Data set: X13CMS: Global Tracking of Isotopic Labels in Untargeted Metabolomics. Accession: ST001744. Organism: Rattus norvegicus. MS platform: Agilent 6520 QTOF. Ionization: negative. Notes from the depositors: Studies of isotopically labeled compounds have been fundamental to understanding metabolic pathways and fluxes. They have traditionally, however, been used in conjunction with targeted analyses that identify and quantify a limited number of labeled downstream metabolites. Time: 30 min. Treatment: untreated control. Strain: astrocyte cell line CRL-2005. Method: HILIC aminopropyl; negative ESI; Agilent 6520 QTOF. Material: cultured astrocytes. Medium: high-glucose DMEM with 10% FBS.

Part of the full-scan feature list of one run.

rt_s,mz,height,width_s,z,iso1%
875,810.521,1.1e4,19,1,51
875,110.898,2.3e3,66,-,-
876,808.506,6.4e3,17,1,52
876,806.490,2.3e3,16,-,-
877,812.535,5.4e3,19,1,48
878,52.981,3.6e3,78,-,-
879,154.879,2.6e3,51,-,-
879,844.480,2.6e3,18,-,-
882,784.505,5.0e3,18,1,45
882,782.491,2.8e3,18,1,51
882,108.901,2.5e3,71,-,-
886,758.491,1.2e4,16,1,45
886,331.105,2.7e3,8,-,-
888,760.505,1.0e4,16,1,40
888,333.090,7.7e3,64,-,-
888,132.953,3.9e3,61,-,-
888,274.052,3.7e3,65,-,-
888,389.034,2.3e3,31,1,32
889,344.090,8.1e3,37,-,-
889,263.054,7.9e3,43,-,-
889,98.967,7.1e3,87,-,-
889,219.040,2.9e3,63,-,-
890,288.066,5.3e3,52,-,-
890,732.476,4.5e3,17,1,51
891,214.047,4.2e3,111,-,-
891,330.078,3.3e3,65,-,-
891,207.009,2.8e3,37,-,-
892,130.957,8.2e3,66,-,-
893,210.930,2.7e3,38,-,-
893,72.944,2.4e3,30,-,-
893,387.036,2.3e3,33,-,-
895,248.042,7.9e3,62,-,-
895,309.110,4.3e3,45,-,-
895,154.020,3.7e3,31,-,-
895,331.103,2.8e3,65,-,-
896,208.933,4.2e3,46,-,-
896,346.088,3.8e3,42,-,-
896,262.057,3.0e3,57,-,-
897,116.058,1.1e4,17,-,-
897,251.057,1.1e4,23,1,19
